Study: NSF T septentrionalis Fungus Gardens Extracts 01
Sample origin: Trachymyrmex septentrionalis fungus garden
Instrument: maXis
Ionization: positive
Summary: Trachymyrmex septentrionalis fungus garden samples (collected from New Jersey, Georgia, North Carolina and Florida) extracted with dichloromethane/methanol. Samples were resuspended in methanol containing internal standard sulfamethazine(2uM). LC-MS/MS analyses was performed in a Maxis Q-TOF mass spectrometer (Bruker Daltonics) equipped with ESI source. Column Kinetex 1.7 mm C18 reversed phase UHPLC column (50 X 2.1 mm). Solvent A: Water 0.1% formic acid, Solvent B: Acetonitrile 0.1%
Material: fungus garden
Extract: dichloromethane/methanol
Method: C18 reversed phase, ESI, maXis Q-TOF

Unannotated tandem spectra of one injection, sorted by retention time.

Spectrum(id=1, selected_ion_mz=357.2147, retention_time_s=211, mzs=[191.071, 200.183, 202.109, 206.997, 213.161, 216.122, 221.135, 222.901, 227.135, 233.034, 243.139, 245.150, 247.162, 277.174, 279.040, 285.174, 289.072, 291.155, 320.182, 337.237, 339.228, 355.176], intensities=[11, 9, 41, 10, 8, 100, 11, 9, 22, 9, 15, 11, 10, 9, 11, 9, 9, 9, 11, 20, 10, 9])

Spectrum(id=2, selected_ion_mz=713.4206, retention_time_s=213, mzs=[216.123, 217.120, 298.206, 313.149, 320.117, 336.097, 371.177, 375.173, 377.236, 425.128, 431.219, 465.726, 465.904, 499.301, 501.177, 509.123, 521.786, 525.337, 573.206, 620.083, 622.316, 713.417], intensities=[100, 16, 22, 15, 16, 17, 15, 21, 30, 16, 15, 16, 15, 29, 17, 17, 18, 16, 14, 15, 14, 37])

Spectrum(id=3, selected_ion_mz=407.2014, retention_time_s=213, mzs=[168.866, 190.045, 194.094, 220.089, 240.124, 241.076, 249.111, 252.119, 272.098, 276.929, 277.032, 277.099, 279.098, 279.126, 285.075, 297.963, 307.155, 333.108, 387.233, 389.162, 389.187, 407.204], intensities=[11, 14, 15, 17, 12, 20, 12, 12, 13, 15, 16, 19, 15, 16, 12, 14, 16, 11, 12, 11, 17, 100])

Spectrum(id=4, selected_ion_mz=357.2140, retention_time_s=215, mzs=[169.105, 179.179, 202.108, 203.113, 205.123, 211.080, 216.125, 217.125, 233.156, 246.126, 247.083, 250.152, 253.161, 259.034, 265.211, 265.255, 274.217, 278.148, 283.227, 324.222, 325.234, 340.218], intensities=[9, 6, 28, 8, 8, 7, 100, 13, 10, 10, 7, 9, 8, 9, 7, 7, 6, 12, 7, 18, 7, 7])

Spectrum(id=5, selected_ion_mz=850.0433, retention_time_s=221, mzs=[215.183, 329.248, 369.196, 426.225, 435.196, 451.254, 451.279, 454.928, 490.042, 585.093, 600.121, 611.684, 617.197, 626.018, 633.135, 672.555, 686.719, 687.305, 751.123, 807.990, 809.012, 810.014], intensities=[21, 18, 18, 18, 16, 17, 15, 20, 13, 17, 15, 18, 19, 16, 16, 25, 19, 15, 18, 100, 20, 19])

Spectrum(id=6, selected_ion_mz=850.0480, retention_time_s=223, mzs=[263.125, 281.195, 378.119, 391.160, 397.254, 421.230, 483.274, 490.650, 533.103, 548.137, 572.222, 588.995, 617.101, 634.159, 669.038, 675.963, 724.337, 727.649, 768.493, 807.999, 808.962, 810.006], intensities=[20, 16, 15, 16, 17, 16, 19, 19, 17, 16, 16, 15, 15, 19, 17, 17, 17, 15, 19, 100, 18, 22])

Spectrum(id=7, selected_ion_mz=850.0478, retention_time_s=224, mzs=[331.211, 362.187, 428.103, 458.887, 467.298, 479.075, 508.170, 513.653, 519.210, 521.090, 566.414, 602.212, 603.199, 608.077, 630.909, 637.160, 649.052, 670.152, 697.890, 768.431, 808.000, 809.027], intensities=[12, 11, 14, 9, 11, 12, 11, 13, 11, 11, 13, 9, 9, 9, 10, 11, 11, 20, 12, 10, 100, 14])

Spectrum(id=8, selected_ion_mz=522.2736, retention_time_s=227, mzs=[194.079, 228.157, 238.990, 261.042, 294.178, 297.108, 302.966, 311.149, 330.039, 345.118, 366.212, 381.151, 382.185, 389.251, 399.135, 410.252, 419.203, 443.147, 448.138, 469.185, 505.277, 522.268], intensities=[54, 52, 55, 56, 60, 60, 78, 67, 62, 62, 57, 62, 56, 53, 53, 53, 62, 62, 53, 53, 95, 100])

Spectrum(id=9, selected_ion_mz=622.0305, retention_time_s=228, mzs=[199.080, 225.081, 269.195, 282.973, 285.109, 301.099, 304.164, 344.161, 379.155, 423.206, 425.050, 488.597, 494.218, 508.435, 540.990, 548.063, 561.276, 572.166, 579.176, 619.342, 620.315, 622.032], intensities=[14, 14, 14, 15, 16, 16, 15, 16, 12, 15, 13, 13, 16, 16, 13, 16, 13, 13, 13, 13, 21, 100])

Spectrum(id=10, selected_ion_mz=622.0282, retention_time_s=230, mzs=[185.066, 185.948, 204.105, 205.051, 245.933, 281.114, 284.976, 289.179, 314.143, 321.174, 375.151, 386.152, 419.072, 441.439, 459.095, 461.158, 463.060, 510.029, 517.323, 540.006, 619.295, 622.034], intensities=[14, 13, 14, 15, 18, 17, 12, 10, 15, 12, 12, 13, 12, 18, 10, 11, 13, 16, 14, 48, 14, 100])

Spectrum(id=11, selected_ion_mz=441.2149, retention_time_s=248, mzs=[181.116, 186.082, 220.008, 226.819, 229.126, 231.176, 241.167, 251.178, 293.166, 325.205, 331.195, 337.065, 348.109, 354.084, 359.184, 359.221, 359.262, 377.194, 413.177, 423.207, 423.345, 441.215], intensities=[15, 14, 11, 10, 9, 9, 10, 13, 14, 10, 14, 9, 11, 11, 10, 8, 12, 25, 11, 38, 12, 100])

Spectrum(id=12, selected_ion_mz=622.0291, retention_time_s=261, mzs=[234.083, 248.014, 269.151, 297.185, 313.122, 329.005, 358.241, 365.056, 395.470, 413.980, 421.201, 429.014, 483.069, 483.100, 489.113, 502.214, 531.653, 540.000, 582.186, 586.891, 620.377, 622.022], intensities=[11, 15, 10, 15, 13, 12, 18, 13, 10, 23, 12, 12, 12, 13, 12, 12, 12, 16, 16, 13, 23, 100])

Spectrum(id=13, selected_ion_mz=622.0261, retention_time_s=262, mzs=[188.047, 210.961, 254.041, 262.020, 319.124, 371.985, 404.169, 405.185, 420.208, 423.196, 468.786, 482.586, 523.131, 529.281, 540.005, 540.060, 552.154, 558.015, 601.324, 619.370, 620.435, 622.031], intensities=[12, 11, 11, 10, 15, 15, 11, 10, 13, 12, 10, 15, 15, 12, 23, 11, 11, 15, 11, 10, 13, 100])

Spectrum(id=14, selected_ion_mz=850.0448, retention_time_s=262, mzs=[239.129, 293.167, 373.200, 404.189, 417.215, 476.117, 482.234, 485.147, 513.277, 519.225, 535.014, 595.199, 606.047, 631.141, 631.761, 672.883, 680.068, 742.278, 746.686, 774.634, 807.999, 833.178], intensities=[17, 12, 14, 14, 12, 11, 11, 13, 18, 11, 14, 11, 11, 12, 16, 16, 16, 13, 12, 16, 100, 13])

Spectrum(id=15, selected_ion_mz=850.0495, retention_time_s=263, mzs=[181.110, 233.075, 378.943, 391.101, 424.264, 448.070, 497.172, 517.200, 521.186, 557.068, 565.152, 582.201, 610.119, 620.070, 643.102, 647.900, 651.768, 667.034, 727.207, 807.996, 809.010, 810.150], intensities=[16, 17, 14, 16, 13, 17, 15, 25, 18, 15, 14, 13, 18, 16, 28, 14, 15, 13, 16, 100, 21, 15])

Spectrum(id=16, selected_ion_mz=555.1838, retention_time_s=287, mzs=[184.084, 205.989, 239.129, 241.121, 256.173, 285.081, 291.122, 335.931, 347.182, 383.104, 423.102, 424.148, 439.144, 449.241, 481.260, 495.165, 496.162, 500.683, 510.983, 511.266, 536.061, 555.183], intensities=[7, 6, 6, 7, 6, 6, 7, 11, 7, 8, 6, 7, 6, 7, 6, 30, 16, 8, 9, 6, 6, 100])

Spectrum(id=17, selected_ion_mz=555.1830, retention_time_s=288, mzs=[199.146, 214.095, 237.067, 249.030, 284.079, 290.937, 295.203, 297.004, 301.211, 333.195, 340.895, 407.173, 423.002, 467.265, 470.094, 495.158, 496.179, 511.740, 522.274, 533.271, 540.313, 555.183], intensities=[3, 4, 4, 3, 3, 3, 4, 3, 4, 4, 4, 4, 4, 4, 3, 14, 8, 5, 3, 3, 5, 100])

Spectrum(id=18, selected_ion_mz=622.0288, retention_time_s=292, mzs=[179.105, 275.934, 291.154, 293.224, 295.153, 306.119, 335.170, 376.150, 380.961, 409.483, 424.179, 438.221, 481.033, 492.140, 511.266, 519.237, 540.008, 541.997, 543.214, 559.201, 585.252, 622.029], intensities=[15, 17, 12, 14, 13, 15, 16, 12, 16, 15, 12, 15, 12, 15, 18, 18, 19, 18, 12, 13, 12, 100])

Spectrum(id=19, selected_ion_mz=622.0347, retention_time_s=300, mzs=[180.979, 237.162, 250.176, 270.238, 271.167, 343.051, 352.122, 361.084, 416.136, 416.166, 421.152, 435.078, 466.063, 508.070, 524.249, 533.275, 540.006, 546.288, 558.024, 562.314, 590.041, 619.239], intensities=[44, 48, 45, 52, 41, 49, 56, 51, 65, 43, 51, 65, 46, 49, 53, 48, 100, 45, 55, 49, 47, 59])

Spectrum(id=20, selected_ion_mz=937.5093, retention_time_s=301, mzs=[264.205, 335.016, 397.059, 422.255, 439.359, 503.666, 516.349, 536.223, 579.704, 583.150, 622.658, 622.771, 704.226, 719.912, 748.060, 758.084, 759.798, 775.858, 824.350, 826.060, 935.233, 937.513], intensities=[10, 12, 9, 9, 9, 10, 12, 10, 11, 12, 9, 13, 10, 10, 10, 10, 9, 10, 12, 9, 9, 100])

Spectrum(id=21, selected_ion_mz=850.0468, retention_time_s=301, mzs=[243.215, 298.112, 319.100, 345.241, 377.115, 440.035, 441.186, 463.382, 477.317, 495.998, 523.281, 525.279, 530.308, 558.220, 563.298, 590.038, 625.556, 654.088, 703.253, 771.819, 808.008, 808.993], intensities=[10, 11, 9, 17, 11, 10, 9, 9, 11, 11, 12, 13, 10, 13, 11, 11, 9, 10, 9, 13, 100, 32])

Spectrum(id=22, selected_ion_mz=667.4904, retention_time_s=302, mzs=[191.066, 197.098, 215.180, 226.074, 285.156, 287.048, 328.087, 343.206, 345.238, 346.242, 347.242, 348.288, 363.248, 423.201, 436.250, 443.520, 472.041, 501.177, 549.560, 553.230, 569.262, 637.924], intensities=[8, 6, 6, 5, 5, 6, 5, 5, 100, 19, 6, 5, 10, 6, 5, 7, 6, 5, 5, 6, 8, 5])

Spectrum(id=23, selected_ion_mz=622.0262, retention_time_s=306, mzs=[193.066, 206.966, 299.119, 327.156, 341.111, 342.109, 356.074, 387.193, 425.341, 429.343, 455.989, 470.262, 516.845, 523.031, 525.248, 540.009, 559.253, 585.285, 602.436, 619.357, 620.399, 622.025], intensities=[11, 11, 12, 10, 11, 12, 18, 22, 10, 14, 13, 12, 12, 10, 13, 18, 15, 11, 11, 42, 11, 100])

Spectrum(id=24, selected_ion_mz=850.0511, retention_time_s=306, mzs=[327.138, 331.083, 374.086, 445.978, 470.231, 476.875, 479.172, 500.362, 500.991, 527.295, 613.948, 617.113, 633.079, 641.133, 655.178, 703.195, 709.101, 751.420, 778.163, 804.972, 808.003, 809.040], intensities=[16, 12, 16, 12, 13, 14, 45, 17, 12, 13, 12, 13, 13, 13, 14, 12, 12, 12, 18, 16, 100, 18])

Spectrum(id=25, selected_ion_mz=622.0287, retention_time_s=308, mzs=[239.084, 256.178, 276.047, 285.012, 313.133, 316.290, 345.251, 347.018, 354.728, 441.340, 443.306, 451.205, 494.011, 505.512, 517.272, 518.223, 540.020, 552.939, 562.205, 575.362, 586.378, 622.027], intensities=[9, 15, 17, 10, 9, 11, 9, 9, 9, 8, 8, 10, 10, 9, 11, 9, 13, 8, 10, 10, 10, 100])

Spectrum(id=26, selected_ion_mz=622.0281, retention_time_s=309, mzs=[227.080, 233.154, 235.133, 289.939, 299.102, 319.190, 332.970, 363.221, 365.187, 383.010, 415.996, 422.264, 449.251, 451.085, 468.987, 473.282, 508.241, 534.277, 537.289, 565.293, 585.275, 622.024], intensities=[7, 8, 8, 14, 7, 9, 12, 8, 7, 11, 11, 7, 11, 8, 7, 7, 8, 7, 8, 7, 9, 100])

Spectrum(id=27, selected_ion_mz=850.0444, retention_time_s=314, mzs=[208.103, 271.146, 317.085, 356.181, 367.251, 375.079, 408.136, 409.141, 442.325, 450.138, 527.213, 607.053, 607.415, 615.230, 668.985, 670.108, 685.262, 690.603, 705.313, 807.997, 808.994, 813.171], intensities=[12, 9, 14, 10, 18, 10, 12, 16, 9, 10, 10, 9, 12, 9, 10, 10, 12, 10, 10, 100, 10, 10])

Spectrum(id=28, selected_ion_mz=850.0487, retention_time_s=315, mzs=[175.991, 185.119, 214.150, 343.215, 354.150, 361.069, 427.277, 435.391, 484.708, 550.102, 566.964, 585.408, 609.582, 613.171, 658.974, 700.952, 744.983, 746.257, 772.911, 807.994, 808.448, 808.986], intensities=[21, 19, 18, 18, 21, 18, 17, 20, 18, 16, 17, 20, 16, 20, 16, 20, 16, 16, 16, 100, 16, 23])

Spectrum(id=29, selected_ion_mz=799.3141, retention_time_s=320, mzs=[355.245, 364.899, 379.131, 393.183, 427.169, 429.222, 436.046, 446.376, 463.134, 464.163, 497.158, 541.226, 580.296, 588.211, 611.007, 620.195, 667.337, 673.017, 675.427, 680.593, 779.107, 799.322], intensities=[16, 14, 16, 14, 20, 16, 20, 20, 16, 15, 21, 14, 20, 14, 19, 14, 18, 14, 16, 23, 20, 100])

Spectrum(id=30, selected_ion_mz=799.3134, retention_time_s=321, mzs=[195.105, 208.067, 286.767, 292.907, 293.171, 298.045, 302.787, 365.210, 367.241, 370.047, 385.038, 443.161, 446.998, 461.269, 508.326, 567.985, 638.184, 659.256, 707.038, 720.290, 778.427, 799.317], intensities=[16, 11, 14, 13, 11, 12, 11, 13, 11, 15, 12, 12, 12, 11, 14, 11, 14, 11, 11, 11, 11, 100])

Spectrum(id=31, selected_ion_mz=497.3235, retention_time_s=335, mzs=[197.137, 201.131, 229.151, 239.180, 252.174, 277.078, 286.932, 291.059, 303.187, 304.213, 319.090, 322.235, 331.187, 339.223, 339.274, 375.023, 400.986, 433.276, 437.296, 455.307, 495.273, 497.320], intensities=[16, 15, 23, 15, 19, 15, 13, 16, 15, 13, 19, 12, 16, 17, 17, 16, 16, 14, 15, 16, 13, 100])

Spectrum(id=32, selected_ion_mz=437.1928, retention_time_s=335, mzs=[189.182, 203.178, 214.252, 223.147, 237.206, 241.204, 255.108, 255.211, 261.038, 266.957, 282.069, 295.247, 297.261, 339.216, 340.223, 342.011, 342.697, 343.132, 349.292, 358.897, 364.031, 437.194], intensities=[8, 8, 10, 8, 13, 13, 10, 11, 8, 10, 9, 9, 17, 8, 9, 8, 11, 9, 12, 11, 9, 100])

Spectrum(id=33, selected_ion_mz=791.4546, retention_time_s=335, mzs=[282.869, 291.192, 298.232, 319.056, 345.215, 358.301, 393.359, 421.185, 437.194, 471.315, 474.281, 493.931, 517.247, 544.115, 559.160, 611.285, 661.608, 664.359, 706.975, 707.127, 789.463, 791.451], intensities=[9, 10, 9, 11, 10, 7, 8, 6, 7, 7, 9, 12, 6, 7, 7, 14, 10, 7, 7, 7, 7, 100])

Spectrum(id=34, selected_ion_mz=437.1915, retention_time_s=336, mzs=[175.123, 177.171, 191.144, 191.178, 192.983, 196.928, 209.133, 215.182, 230.201, 238.134, 255.967, 263.016, 265.187, 279.043, 286.180, 354.912, 357.039, 377.260, 434.252, 434.278, 435.262, 437.195], intensities=[8, 10, 14, 9, 13, 9, 9, 10, 9, 10, 10, 8, 11, 10, 8, 12, 9, 9, 10, 8, 8, 100])

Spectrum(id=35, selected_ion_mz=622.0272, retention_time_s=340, mzs=[235.156, 238.180, 245.155, 258.970, 263.020, 317.086, 327.123, 341.175, 375.661, 429.655, 448.370, 453.047, 454.118, 507.298, 540.006, 543.046, 547.307, 548.227, 583.287, 600.893, 605.205, 622.028], intensities=[10, 15, 15, 16, 12, 10, 12, 12, 11, 11, 13, 10, 12, 12, 11, 11, 13, 12, 15, 12, 11, 100])

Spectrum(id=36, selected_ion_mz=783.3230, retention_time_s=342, mzs=[196.107, 245.131, 412.173, 414.116, 419.881, 438.231, 551.143, 564.580, 592.252, 605.091, 621.273, 635.336, 657.022, 683.206, 700.014, 706.886, 721.307, 722.302, 723.992, 768.239, 781.301, 783.317], intensities=[9, 10, 11, 9, 11, 10, 9, 10, 10, 12, 22, 9, 8, 10, 10, 12, 12, 16, 11, 9, 9, 100])

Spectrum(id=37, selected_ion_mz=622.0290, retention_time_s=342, mzs=[176.030, 245.160, 245.997, 295.983, 305.172, 325.192, 330.876, 373.017, 377.119, 377.687, 379.136, 443.301, 446.119, 460.882, 479.262, 489.183, 498.883, 511.153, 564.312, 567.335, 581.112, 622.027], intensities=[11, 16, 12, 15, 13, 12, 13, 12, 11, 16, 13, 13, 11, 14, 13, 14, 13, 11, 17, 12, 12, 100])

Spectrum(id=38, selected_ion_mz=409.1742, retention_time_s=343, mzs=[185.114, 230.941, 235.055, 251.179, 254.159, 259.208, 276.894, 287.244, 297.040, 300.112, 305.107, 307.974, 329.326, 330.889, 337.200, 340.310, 366.097, 367.195, 388.954, 389.170, 406.044, 409.177], intensities=[11, 5, 4, 7, 4, 6, 7, 5, 5, 7, 8, 5, 6, 6, 4, 5, 5, 5, 4, 6, 5, 100])

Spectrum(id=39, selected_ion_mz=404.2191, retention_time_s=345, mzs=[175.016, 176.019, 179.063, 195.122, 227.042, 231.076, 242.021, 247.091, 260.921, 270.920, 273.103, 275.066, 276.070, 285.969, 313.137, 329.011, 331.129, 332.130, 340.987, 375.186, 387.195, 397.071], intensities=[39, 9, 5, 4, 5, 9, 5, 4, 7, 4, 6, 22, 3, 3, 10, 3, 100, 37, 5, 4, 6, 6])

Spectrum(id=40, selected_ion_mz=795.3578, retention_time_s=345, mzs=[257.116, 285.036, 366.158, 409.175, 410.176, 420.964, 424.333, 445.089, 447.927, 451.252, 493.016, 543.591, 565.034, 566.303, 567.136, 630.370, 636.219, 642.036, 716.262, 717.242, 725.634, 730.637], intensities=[18, 22, 16, 100, 41, 17, 14, 14, 17, 16, 17, 13, 14, 18, 21, 19, 18, 16, 16, 17, 18, 16])

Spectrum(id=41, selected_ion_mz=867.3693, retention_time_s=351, mzs=[320.096, 437.197, 438.185, 449.313, 450.045, 453.167, 453.302, 454.169, 455.164, 472.827, 513.118, 525.317, 592.662, 616.211, 718.137, 764.993], intensities=[4, 8, 3, 3, 4, 100, 3, 24, 16, 4, 3, 3, 3, 4, 5, 3])

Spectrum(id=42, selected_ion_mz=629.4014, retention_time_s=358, mzs=[215.118, 248.135, 277.164, 288.901, 299.210, 300.921, 347.183, 389.230, 403.856, 404.769, 417.230, 448.771, 473.024, 543.305, 547.233, 551.280, 589.692, 591.382, 596.373, 627.291, 627.387, 629.403], intensities=[9, 9, 11, 9, 13, 7, 9, 8, 11, 14, 8, 8, 12, 9, 12, 9, 13, 9, 8, 15, 12, 100])

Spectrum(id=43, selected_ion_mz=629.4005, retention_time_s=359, mzs=[250.860, 283.079, 293.141, 302.209, 335.232, 341.112, 349.232, 353.227, 355.181, 355.226, 379.723, 393.201, 397.266, 455.248, 532.165, 537.072, 545.231, 574.266, 592.073, 610.313, 627.275, 629.404], intensities=[9, 9, 9, 12, 8, 8, 15, 10, 10, 9, 9, 12, 9, 9, 15, 9, 13, 11, 10, 11, 36, 100])

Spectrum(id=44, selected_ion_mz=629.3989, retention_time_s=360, mzs=[195.124, 233.199, 283.068, 300.250, 318.295, 336.969, 341.065, 350.151, 360.943, 411.198, 416.158, 470.399, 488.038, 496.812, 500.324, 510.267, 529.310, 538.230, 565.286, 571.291, 582.307, 629.404], intensities=[13, 11, 12, 11, 15, 22, 16, 19, 20, 12, 15, 12, 12, 12, 12, 15, 13, 13, 12, 13, 12, 100])

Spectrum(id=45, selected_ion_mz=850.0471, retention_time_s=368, mzs=[207.022, 217.077, 260.153, 289.140, 290.920, 440.318, 466.302, 489.193, 499.284, 501.247, 502.057, 505.255, 553.266, 565.014, 592.246, 599.577, 620.336, 638.632, 684.134, 780.987, 808.003, 809.003], intensities=[19, 12, 17, 13, 19, 12, 11, 12, 14, 14, 13, 12, 17, 12, 13, 13, 12, 16, 11, 12, 100, 14])

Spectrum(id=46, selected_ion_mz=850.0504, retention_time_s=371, mzs=[254.090, 279.041, 299.259, 335.165, 355.132, 370.236, 391.293, 437.300, 454.992, 524.472, 545.165, 573.245, 578.159, 592.059, 596.884, 648.542, 672.398, 748.610, 795.874, 807.998, 809.008, 843.955], intensities=[10, 9, 10, 11, 12, 12, 10, 11, 9, 10, 12, 10, 17, 16, 10, 9, 10, 10, 11, 100, 25, 9])

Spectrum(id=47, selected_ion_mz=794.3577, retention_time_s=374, mzs=[181.098, 292.208, 295.196, 310.039, 338.112, 352.221, 363.177, 403.203, 494.259, 550.279, 554.259, 555.899, 603.042, 637.043, 674.311, 675.308, 706.233, 719.396, 734.324, 735.352, 736.344, 794.357], intensities=[12, 11, 8, 10, 10, 15, 13, 8, 9, 9, 11, 10, 10, 8, 20, 15, 11, 10, 39, 22, 18, 100])

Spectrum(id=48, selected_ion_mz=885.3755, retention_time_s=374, mzs=[234.157, 283.010, 341.168, 341.254, 357.224, 407.182, 460.896, 463.303, 480.733, 563.189, 575.041, 673.414, 704.442, 709.190, 732.256, 765.317, 770.160, 808.794, 823.392, 825.350, 826.344, 885.365], intensities=[13, 15, 16, 20, 12, 17, 14, 12, 18, 18, 15, 15, 12, 12, 14, 20, 12, 14, 11, 46, 15, 100])

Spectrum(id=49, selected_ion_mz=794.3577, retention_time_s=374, mzs=[195.111, 196.878, 274.187, 292.208, 293.218, 315.199, 323.163, 325.245, 374.206, 392.201, 411.292, 434.163, 472.978, 490.265, 542.219, 559.791, 605.204, 674.310, 708.482, 734.335, 735.345, 794.364], intensities=[10, 10, 9, 27, 13, 8, 10, 15, 12, 11, 8, 9, 9, 9, 9, 9, 9, 14, 9, 43, 34, 100])

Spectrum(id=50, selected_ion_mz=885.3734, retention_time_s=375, mzs=[315.074, 327.918, 365.173, 377.133, 431.097, 457.289, 475.024, 524.440, 550.817, 555.962, 556.040, 576.268, 617.290, 633.264, 647.373, 652.267, 658.178, 762.450, 825.388, 826.366, 842.063, 885.377], intensities=[22, 14, 18, 13, 15, 14, 15, 14, 14, 23, 14, 14, 13, 15, 15, 16, 14, 14, 13, 18, 14, 100])

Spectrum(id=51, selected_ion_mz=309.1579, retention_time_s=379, mzs=[174.918, 258.862, 268.130, 269.945, 270.909, 275.200, 290.892, 293.214, 294.213], intensities=[10, 5, 9, 13, 10, 16, 10, 100, 15])

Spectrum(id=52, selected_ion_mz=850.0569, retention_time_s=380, mzs=[291.190, 303.081, 373.201, 430.993, 462.717, 463.095, 475.205, 490.888, 501.033, 519.190, 563.021, 634.196, 643.130, 646.674, 717.226, 743.679, 745.004, 758.973, 808.015, 809.002, 812.696, 847.845], intensities=[13, 16, 15, 12, 12, 13, 19, 11, 12, 12, 12, 16, 13, 12, 12, 13, 12, 15, 100, 20, 12, 12])

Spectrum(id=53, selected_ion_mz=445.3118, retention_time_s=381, mzs=[171.126, 174.161, 184.121, 231.099, 241.101, 252.018, 261.966, 262.144, 273.241, 289.828, 306.935, 320.033, 337.215, 354.179, 356.314, 365.277, 374.091, 384.205, 409.087, 420.967, 443.301, 445.314], intensities=[6, 7, 5, 7, 4, 4, 4, 7, 6, 6, 5, 6, 6, 7, 4, 5, 4, 7, 5, 5, 11, 100])

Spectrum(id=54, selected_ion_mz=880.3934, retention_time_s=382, mzs=[209.192, 245.006, 263.184, 274.050, 293.181, 295.045, 317.097, 394.190, 413.269, 455.298, 490.970, 494.196, 507.335, 674.864, 736.024, 779.843, 799.966, 819.253, 820.380, 821.388, 825.361, 880.393], intensities=[9, 8, 7, 10, 8, 7, 7, 7, 7, 7, 7, 7, 10, 7, 7, 11, 7, 9, 10, 20, 7, 100])

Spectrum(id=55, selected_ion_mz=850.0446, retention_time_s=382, mzs=[231.176, 300.266, 313.137, 395.178, 431.167, 488.265, 496.348, 562.052, 602.078, 616.273, 629.108, 644.910, 649.268, 654.397, 659.583, 661.614, 685.952, 738.099, 758.312, 808.001, 808.999, 815.380], intensities=[12, 13, 10, 11, 14, 11, 10, 13, 10, 10, 13, 11, 10, 10, 11, 13, 11, 13, 10, 100, 21, 11])

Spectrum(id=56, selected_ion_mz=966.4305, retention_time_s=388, mzs=[217.121, 381.958, 384.205, 428.262, 466.278, 481.032, 517.178, 661.187, 668.321, 693.528, 695.053, 726.063, 736.179, 788.943, 805.152, 826.377, 829.028, 906.390, 907.415, 908.428, 917.066, 966.439], intensities=[17, 16, 22, 15, 17, 20, 15, 19, 15, 22, 16, 17, 15, 15, 17, 15, 19, 28, 19, 21, 17, 100])

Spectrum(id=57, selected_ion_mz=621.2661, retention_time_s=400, mzs=[194.080, 200.062, 206.052, 215.071, 234.069, 267.157, 309.172, 327.900, 336.086, 338.217, 374.241, 411.174, 429.197, 432.825, 455.338, 456.006, 473.576, 547.206, 558.009, 560.159, 563.255, 621.268], intensities=[36, 44, 40, 28, 37, 29, 29, 24, 37, 34, 27, 30, 38, 31, 28, 32, 26, 53, 47, 25, 33, 100])

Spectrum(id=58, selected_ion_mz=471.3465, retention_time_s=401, mzs=[191.177, 199.156, 201.128, 216.187, 217.161, 235.171, 237.136, 239.044, 258.147, 261.148, 261.182, 281.203, 287.113, 303.201, 312.017, 317.200, 321.043, 339.234, 381.282, 407.324, 451.363, 471.343], intensities=[23, 14, 12, 15, 14, 27, 13, 14, 12, 15, 14, 14, 16, 14, 12, 13, 15, 15, 13, 24, 15, 100])

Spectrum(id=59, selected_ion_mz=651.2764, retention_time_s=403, mzs=[205.048, 216.080, 217.081, 223.053, 232.081, 233.080, 247.129, 248.127, 279.050, 318.213, 335.229, 336.225, 337.105, 352.188, 427.180, 430.154, 441.184, 442.190, 457.179, 537.180, 631.871, 651.277], intensities=[34, 4, 4, 5, 4, 22, 9, 5, 4, 5, 4, 4, 6, 4, 6, 4, 20, 3, 15, 4, 4, 100])

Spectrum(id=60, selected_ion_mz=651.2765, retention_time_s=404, mzs=[188.143, 203.070, 205.047, 207.098, 216.072, 225.167, 233.079, 234.091, 247.129, 335.218, 336.223, 337.102, 337.223, 338.092, 402.161, 429.049, 429.156, 439.165, 441.189, 452.350, 457.185, 651.278], intensities=[5, 7, 30, 5, 10, 4, 40, 4, 8, 6, 8, 7, 4, 6, 4, 4, 6, 6, 12, 4, 29, 100])

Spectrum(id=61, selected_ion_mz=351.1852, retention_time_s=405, mzs=[216.028, 247.083, 251.058, 264.171, 325.257, 333.172, 333.410, 335.137, 349.187, 351.188], intensities=[16, 9, 24, 15, 12, 53, 13, 13, 25, 100])

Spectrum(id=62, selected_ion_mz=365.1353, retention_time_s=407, mzs=[182.099, 183.110, 195.090, 244.104, 257.087, 275.053, 275.139, 284.299, 350.346, 351.198, 365.141], intensities=[11, 15, 15, 14, 10, 7, 13, 14, 8, 9, 100])

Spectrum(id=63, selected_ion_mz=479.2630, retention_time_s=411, mzs=[199.150, 211.059, 231.071, 236.961, 244.145, 246.157, 265.101, 274.824, 283.168, 285.226, 292.044, 293.211, 303.159, 333.251, 338.069, 352.254, 365.144, 369.197, 407.347, 415.137, 476.378, 479.258], intensities=[12, 8, 12, 8, 12, 12, 10, 14, 11, 17, 15, 11, 8, 9, 10, 11, 16, 14, 14, 9, 11, 100])
